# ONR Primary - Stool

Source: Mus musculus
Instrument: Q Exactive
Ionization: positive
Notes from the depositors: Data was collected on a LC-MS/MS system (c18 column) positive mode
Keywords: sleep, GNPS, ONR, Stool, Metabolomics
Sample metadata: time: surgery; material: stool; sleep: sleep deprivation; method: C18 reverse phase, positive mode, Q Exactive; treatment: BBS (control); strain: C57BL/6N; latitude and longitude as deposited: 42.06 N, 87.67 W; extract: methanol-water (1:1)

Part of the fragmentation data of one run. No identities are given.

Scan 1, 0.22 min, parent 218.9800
84.9596 2
116.9881 1
134.9986 3
144.9831 1
153.0093 1
162.9936 4
172.9778 3
182.9616 1
190.9884 22
191.9892 2
200.9726 17
201.9736 2
218.9835 100

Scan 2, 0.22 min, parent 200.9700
84.9597 11
116.9881 6
134.9986 23
135.9993 2
144.9831 4
153.0093 9
162.9936 26
163.9942 3
172.9778 14
190.9884 100
191.9893 10
200.9726 25

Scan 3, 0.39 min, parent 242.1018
55.0547 11
70.0650 5
82.0647 4
83.0491 6
84.0808 6
85.0282 5
101.0597 29
112.0394 7
124.0392 31
126.0546 6
134.0963 7
142.0497 8
152.0693 4
162.0540 4
162.0912 12
164.0706 6
196.0925 8
196.1084 4
206.0790 12
224.0912 100
225.0925 4
242.1005 61

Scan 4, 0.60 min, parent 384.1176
84.0812 10
87.0321 6
112.0400 9
117.0381 5
161.0691 24
195.0580 6
234.0623 9
250.7356 6
252.0727 100
384.1207 27

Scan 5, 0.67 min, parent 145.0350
72.0809 3
78.9973 2
84.9598 15
97.0074 10
99.0442 6
100.0473 6
117.0701 2
118.0649 3
121.9657 4
122.0191 100
126.0914 2
126.9552 2

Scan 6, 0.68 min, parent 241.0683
70.0966 5
82.9599 6
84.0807 12
125.0152 8
149.0593 7
177.0531 7
181.0465 9
185.8947 6
224.0918 10
241.0670 100

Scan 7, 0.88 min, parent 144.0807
63.8843 2
84.9597 68
91.9106 2
97.0073 8
98.0964 2
99.0034 3
99.0443 11
102.9703 10
113.0296 3
120.0159 2
120.0237 14
121.9661 3
122.0191 100
126.9549 3
144.0806 52

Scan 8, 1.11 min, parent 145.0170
56.9652 21
71.9520 17
84.9597 25
97.0076 11
102.9701 8
118.0658 2
121.9658 4
122.0190 100
127.0065 7
145.0169 36

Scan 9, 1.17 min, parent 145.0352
56.9652 7
71.9521 2
78.9971 2
84.9596 22
97.0076 4
117.0695 3
121.9660 6
122.0190 100

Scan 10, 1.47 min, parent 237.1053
71.1005 3
193.0409 16
221.0364 14
237.1051 100

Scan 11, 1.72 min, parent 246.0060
56.9654 9
83.9542 7
86.0969 10
202.0176 16
206.0125 21
210.0449 9
220.0280 62
224.0238 10
236.0236 38
238.0379 100

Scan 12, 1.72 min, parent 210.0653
162.0549 21
163.0582 100
164.0598 13

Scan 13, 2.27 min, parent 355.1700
74.0845 4
84.0809 6
165.1448 6
176.8501 5
291.1705 6
308.1975 12
355.1731 100

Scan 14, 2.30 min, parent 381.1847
56.9477 3
61.9615 3
75.8909 3
76.9108 3
158.0270 6
199.0534 5
217.0647 28
265.1433 4
381.1838 100

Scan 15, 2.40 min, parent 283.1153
95.0855 11
159.1169 7
187.2039 7
234.2451 7
239.1252 11
270.0131 7
283.1142 100

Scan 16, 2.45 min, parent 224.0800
67.0545 9
125.0151 100
126.0183 3
138.9944 4
141.0102 3
151.0309 4
153.0698 4
154.0774 5
163.0306 10
165.0103 3
179.0620 64
180.0653 3
189.0463 13
206.0727 13
207.0569 99
208.0599 5
224.0835 19

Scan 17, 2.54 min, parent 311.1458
84.0808 6
251.0908 4
261.1830 3
281.1172 3
291.7558 3
293.1356 4
293.1741 4
300.3483 3
311.1461 100

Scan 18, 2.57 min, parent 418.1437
91.1069 3
122.0582 3
139.0842 17
187.1451 3
193.7967 2
196.8308 3
267.1309 6
288.0806 12
365.9437 3
418.1440 100

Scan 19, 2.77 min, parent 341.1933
55.0548 5
70.0653 7
84.0811 6
341.1918 100

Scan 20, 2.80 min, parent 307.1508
72.0811 8
84.0809 13
162.0554 12
178.0415 7
190.0496 7
190.1108 8
236.0066 7
261.1240 13
289.1816 13
307.1523 100

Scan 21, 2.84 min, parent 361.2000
83.9932 5
84.0813 5
88.0762 5
93.0700 6
97.0102 6
116.0703 6
120.0812 9
126.1703 5
139.0586 5
160.0622 12
194.8264 7
247.1443 7
251.1458 8
256.1945 6
261.1176 6
361.2047 100

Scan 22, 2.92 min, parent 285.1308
84.0809 6
176.1344 5
267.0656 9
285.1304 100

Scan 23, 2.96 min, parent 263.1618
67.0546 3
84.0803 2
183.8960 3
263.1610 100

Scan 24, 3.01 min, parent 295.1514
80.0652 4
84.0808 4
104.9750 5
107.0498 4
221.1317 5
263.2084 5
277.1401 7
295.1501 100

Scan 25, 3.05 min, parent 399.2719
52.0140 2
84.0809 3
249.9965 2
309.6818 3
399.2717 100

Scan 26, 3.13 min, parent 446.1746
73.9825 8
84.0809 6
95.9421 5
113.0930 7
139.0842 11
140.9031 7
259.8735 6
316.1124 6
333.0938 7
371.9852 6
446.1747 100

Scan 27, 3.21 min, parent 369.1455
98.9255 2
112.8546 3
133.8213 2
139.9739 2
239.0818 14
351.1362 4
369.1459 100

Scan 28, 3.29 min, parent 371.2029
163.9688 7
205.8689 6
289.1784 8
352.2484 7
371.2031 100

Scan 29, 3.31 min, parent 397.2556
55.0549 2
76.0806 2
83.0855 5
84.0810 3
102.9641 2
126.0917 11
194.7702 2
228.7457 3
272.1273 100
273.1318 9
283.0628 3
299.7785 3
397.2582 68

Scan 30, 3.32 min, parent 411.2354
84.0806 11
102.8825 6
110.0712 7
154.0752 5
254.9075 6
327.7063 5
393.2262 12
398.9943 6
405.9854 6
411.2333 100

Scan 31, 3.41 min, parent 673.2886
83.0857 3
149.8857 2
163.0604 2
179.8133 2
180.1022 3
204.0630 4
222.2782 3
278.9061 2
285.1604 4
343.1654 39
344.1724 100
345.1772 8
361.1159 2
365.7830 2
468.2510 2
469.2559 2
548.2061 4
641.2596 4
673.2889 11

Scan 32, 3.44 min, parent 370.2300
83.0728 3
84.0806 2
88.1148 3
106.0037 2
370.2263 100

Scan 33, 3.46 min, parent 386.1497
57.0205 67
67.0545 59
339.1081 100
367.2075 77
386.1518 98

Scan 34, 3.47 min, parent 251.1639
67.0545 8
69.0701 6
81.0336 25
81.0700 20
95.0490 9
95.0855 9
97.0646 6
107.0853 16
109.1011 20
119.0853 6
121.0642 6
121.1010 18
125.0959 26
131.0854 17
135.0800 6
145.1011 7
147.1159 6
149.0958 7
187.1477 45
205.1583 30
233.1531 41
251.1619 100

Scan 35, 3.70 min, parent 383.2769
55.9083 2
56.0022 2
61.9091 3
180.2214 3
250.0040 3
300.7693 3
301.1544 14
311.6760 3
365.1923 5
383.2775 100

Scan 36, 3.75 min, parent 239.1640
67.0547 5
79.0544 5
81.0700 8
95.0855 13
97.0646 47
99.0804 5
105.0706 5
109.1011 7
113.0595 30
115.1120 6
119.0859 12
125.0595 28
127.1117 20
155.1073 6
161.1328 8
175.1488 5
179.1433 5
193.1584 100
197.1532 5
203.1434 5
221.1536 63
239.1623 53

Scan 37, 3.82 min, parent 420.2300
55.0548 6
61.0367 5
75.0510 6
91.9113 8
105.9428 6
119.8568 7
295.1430 100
296.1472 10
341.2629 6
420.2295 25

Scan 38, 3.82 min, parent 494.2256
53.9295 2
70.9177 2
111.0686 2
146.0585 3
147.0652 4
184.0732 3
202.0837 100
209.8345 3
256.7157 3
325.1539 5
348.1974 2
366.2929 3
369.1452 10
494.2247 79

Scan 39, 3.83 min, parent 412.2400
175.0535 100
176.0562 3
195.0995 5
201.0327 29
333.2033 7
351.2130 2
394.2561 7

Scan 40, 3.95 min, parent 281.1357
81.0699 52
95.0856 56
180.1369 64
209.1923 46
218.1899 94
273.8298 50
281.1347 100

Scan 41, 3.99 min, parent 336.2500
81.0699 3
93.0699 3
138.0914 2
164.0706 4
210.1121 4
252.0972 2
274.2164 5
336.2528 100

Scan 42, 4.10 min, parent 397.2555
95.0849 8
153.0256 7
243.9060 6
300.2255 6
387.7526 6
397.2609 100

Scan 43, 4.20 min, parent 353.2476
81.0701 31
93.0699 15
95.0851 26
101.0596 15
105.0699 29
107.0857 15
119.0855 16
131.0857 16
147.1169 14
157.1013 37
159.1169 17
171.1168 15
183.1166 31
185.1321 26
197.1321 33
199.1483 18
209.1319 16
211.1481 43
252.1871 17
253.1582 18
317.2264 15
335.2360 100

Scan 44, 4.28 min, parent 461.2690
64.9565 3
69.8934 3
96.9682 3
140.0709 7
141.8171 3
178.0975 3
253.1944 14
269.1881 3
271.2054 13
372.8985 3
389.2503 76
390.2563 6
461.2722 100

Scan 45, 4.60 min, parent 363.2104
63.9401 3
81.0699 3
119.0861 3
121.8718 3
177.1271 3
179.1213 4
345.2043 4
363.2108 100

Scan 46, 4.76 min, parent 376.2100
95.0857 12
115.0566 12
147.8668 12
189.9925 12
203.8945 11
221.1109 98
222.1133 19
247.0947 12
273.2220 14
294.1284 11
317.1799 24
335.1897 42
376.2131 100

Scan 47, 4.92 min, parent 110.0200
67.0546 12
72.9373 5
77.9988 19
81.0700 5
87.0040 100
90.9478 4
96.0092 10

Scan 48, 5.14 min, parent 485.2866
91.9125 8
115.0746 6
119.0852 9
145.1015 8
147.1175 8
159.1165 11
173.1330 9
175.1481 10
187.1476 7
231.1376 6
233.1534 8
261.2824 6
262.3118 6
485.2795 100

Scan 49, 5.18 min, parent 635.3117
85.0603 3
140.0681 6
197.9019 4
224.0598 20
270.1486 5
331.1348 24
349.1433 100
367.1549 31
427.6934 4
456.2180 7
510.2279 17

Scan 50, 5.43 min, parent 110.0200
67.0545 11
72.9372 8
77.9988 15
81.0699 2
86.0061 2
87.0040 100
88.0042 2
90.9476 4
96.0092 7

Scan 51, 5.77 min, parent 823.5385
50.0634 4
91.9131 11
235.2916 5
413.2348 54
431.2465 78
449.2567 100
450.2582 9
467.2679 11
811.6137 7

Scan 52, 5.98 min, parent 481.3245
57.9523 5
81.0700 10
93.0482 5
95.0854 7
100.1309 6
104.1069 8
121.1009 8
135.1156 6
139.1114 10
187.2290 6
203.1266 9
251.7137 7
279.2327 12
481.3279 100

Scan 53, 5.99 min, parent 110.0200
67.0544 5
72.9372 7
77.9988 17
87.0040 100
88.0043 3
90.9476 5
96.0091 7

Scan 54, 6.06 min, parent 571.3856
100.9670 6
168.1746 39
182.0436 7
202.1588 76
309.9561 8
310.0772 8
315.2429 100
343.2375 36
412.0518 8
520.5583 8

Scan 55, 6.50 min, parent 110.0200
67.0546 5
72.9373 7
77.9989 15
86.0064 2
87.0041 100
90.9475 4
96.0093 10

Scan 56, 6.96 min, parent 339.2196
90.0070 3
134.8643 4
246.9072 4
321.2091 58
333.6718 5
339.2200 100

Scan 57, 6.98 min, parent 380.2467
76.0952 2
165.0871 2
175.7824 2
321.2095 57
322.2141 3
336.1692 4
338.1859 5
339.1867 4
339.2206 100
340.2249 12
356.1959 3
357.2308 41
358.2360 3

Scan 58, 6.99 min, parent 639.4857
62.9831 5
76.9631 5
197.2066 6
218.1978 6
239.8548 6
321.2092 37
339.2201 100
344.1500 7
357.2293 63
358.2381 8
455.1738 7
569.9769 6
639.4869 10

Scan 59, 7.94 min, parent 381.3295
80.9479 6
84.0867 6
85.0442 5
129.0478 28
145.0428 12
173.1409 6
381.3295 100

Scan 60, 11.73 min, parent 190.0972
84.0444 8
107.0603 43
107.1173 5
108.0556 47
125.0711 37
148.0866 33
149.0714 9
149.0823 20
172.0870 9
173.0833 16
190.0951 100

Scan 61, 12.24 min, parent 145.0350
62.9294 7
78.9971 2
84.9597 11
97.0075 7
103.9554 3
104.0084 3
121.9660 33
122.0191 100
